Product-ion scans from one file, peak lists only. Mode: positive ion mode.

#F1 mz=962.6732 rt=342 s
- top (50-100%): 91.3752
- high (15-50%): 69.2027 77.2850 78.0074 469.4297 527.2975

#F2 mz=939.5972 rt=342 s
- top (50-100%): 939.6002
- mid (4-15%): 197.2093 640.0429 782.4634

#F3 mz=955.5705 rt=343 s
- top (50-100%): 955.5668
- mid (4-15%): 67.0533 74.0495 353.2837 503.0292 509.5759 510.9131

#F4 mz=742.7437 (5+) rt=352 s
- top (50-100%): 528.7786 546.7874
- high (15-50%): 644.7685
- mid (4-15%): 343.9682 346.9299 366.2932 503.9838 641.6791 927.8408 3293.7637

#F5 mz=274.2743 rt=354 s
- top (50-100%): 274.2743
- low (0-4%): 90.6472 149.0231 195.5558

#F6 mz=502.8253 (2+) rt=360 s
- top (50-100%): 284.8893 386.8372 404.8478
- high (15-50%): 164.9297 266.8783 368.8262
- mid (4-15%): 88.1126 306.8690

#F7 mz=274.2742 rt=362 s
- top (50-100%): 274.2743
- low (0-4%): 67.9909 162.9471

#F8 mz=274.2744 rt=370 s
- top (50-100%): 274.2744
- low (0-4%): 100.7843

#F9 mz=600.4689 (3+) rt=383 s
- top (50-100%): 404.8473
- high (15-50%): 133.0856 386.8385 415.2522
- mid (4-15%): 561.6046 696.0338 923.4969 1168.8978 1251.0830 1488.4749

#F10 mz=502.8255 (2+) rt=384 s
- top (50-100%): 284.8886 386.8376 404.8477
- high (15-50%): 88.1121 164.9305 266.8786 306.8698 368.8277
- mid (4-15%): 91.3679

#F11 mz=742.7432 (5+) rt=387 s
- top (50-100%): 528.7791 546.7903
- mid (4-15%): 260.4798 375.7093 607.8347 644.7670 841.4102

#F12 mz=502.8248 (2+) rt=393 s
- top (50-100%): 284.8893 386.8373 404.8487
- high (15-50%): 88.1121 164.9297 266.8783 368.8267
- mid (4-15%): 306.8702 338.7949 728.2448

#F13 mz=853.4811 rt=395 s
- top (50-100%): 286.9908 853.4857
- mid (4-15%): 75.0772 129.0773 134.1714 184.0722

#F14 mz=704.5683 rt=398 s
- top (50-100%): 184.0735
- mid (4-15%): 185.0768 186.0777

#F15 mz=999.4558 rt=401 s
- top (50-100%): 286.9910 879.4935
- mid (4-15%): 124.9128 224.2259 253.0002 434.4291 789.9054

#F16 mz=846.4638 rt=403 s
- top (50-100%): 543.4371 667.4329 726.5005
- high (15-50%): 159.0168 196.8509 226.2763 324.2311 472.3375 493.0295 656.6873

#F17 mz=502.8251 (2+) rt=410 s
- top (50-100%): 284.8889 386.8376 404.8487
- high (15-50%): 88.1121 164.9304 368.8273
- mid (4-15%): 266.8779 306.8693 765.8601 945.9348

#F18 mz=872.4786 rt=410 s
- top (50-100%): 569.4543 752.5191
- high (15-50%): 146.9821 693.4443
- mid (4-15%): 86.0966 122.9251 450.7267 453.8394 561.1183 677.1647

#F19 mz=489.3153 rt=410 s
- top (50-100%): 489.3162
- low (0-4%): 61.6766 145.6210 157.4041

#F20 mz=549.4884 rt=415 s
- top (50-100%): 549.4924
- high (15-50%): 57.0704 81.0700 383.3454 529.4678
- mid (4-15%): 65.9808

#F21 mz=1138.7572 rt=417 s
- top (50-100%): 563.2271 619.2899 675.3540 731.4161
- high (15-50%): 729.2867 787.4744 843.5325
- mid (4-15%): 219.1754 711.2896 785.3394

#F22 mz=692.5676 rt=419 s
- top (50-100%): 184.0737
- mid (4-15%): 185.0771 186.0777

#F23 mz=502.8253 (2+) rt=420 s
- top (50-100%): 284.8892 386.8374 404.8481
- high (15-50%): 88.1123 164.9297 266.8788 306.8711 368.8271
- mid (4-15%): 91.3739

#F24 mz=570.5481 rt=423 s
- top (50-100%): 570.5472
- mid (4-15%): 71.0857 89.0598 95.0856 133.0862 225.2201 364.8320 408.2171 501.7294 557.1679

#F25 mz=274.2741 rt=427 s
- top (50-100%): 274.2744
- low (0-4%): 115.9312

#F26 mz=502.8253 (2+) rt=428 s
- top (50-100%): 284.8889 386.8374 404.8477
- high (15-50%): 88.1122 164.9305 266.8784 306.8715 368.8271
- mid (4-15%): 240.2184

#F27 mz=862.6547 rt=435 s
- top (50-100%): 88.1122
- mid (4-15%): 65.0229 226.7505 418.2563 429.7688 444.2193 822.9821

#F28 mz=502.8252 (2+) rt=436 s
- top (50-100%): 284.8893 386.8372 404.8477
- high (15-50%): 88.1123 164.9307 266.8778 368.8266
- mid (4-15%): 91.3749 306.8694 396.7663

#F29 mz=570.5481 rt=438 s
- top (50-100%): 570.5464
- mid (4-15%): 57.0702 83.0857 89.0599 95.0856 133.0856 147.8885 225.2210 272.2958 428.4005

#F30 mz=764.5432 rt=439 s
- top (50-100%): 195.0031
- high (15-50%): 570.5504
- mid (4-15%): 184.0738 592.5248

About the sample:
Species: Homo sapiens
Mass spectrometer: Thermo Q Exactive Orbitrap
Study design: Lipidomics of prostate cancer 22Rv1 cells comparing control with two CRISPR knockouts of THEM6, a gene linked to treatment resistance and lipid homeostasis. Each cell line was extracted in three biological replicates with three technical injections each.
Preparation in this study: Monophasic extraction from cell plates with butanol-methanol 1:1; reversed-phase Acquity CSH C18 (100 x 2.1 mm, 1.7 um) LC, Thermo Q Exactive Orbitrap, positive mode.
Sample: strain: 22Rv1; extract: butanol-methanol 1:1; material: prostate cancer cells; genotype: THEM6 knockout 1 (CRISPR)
Dataset: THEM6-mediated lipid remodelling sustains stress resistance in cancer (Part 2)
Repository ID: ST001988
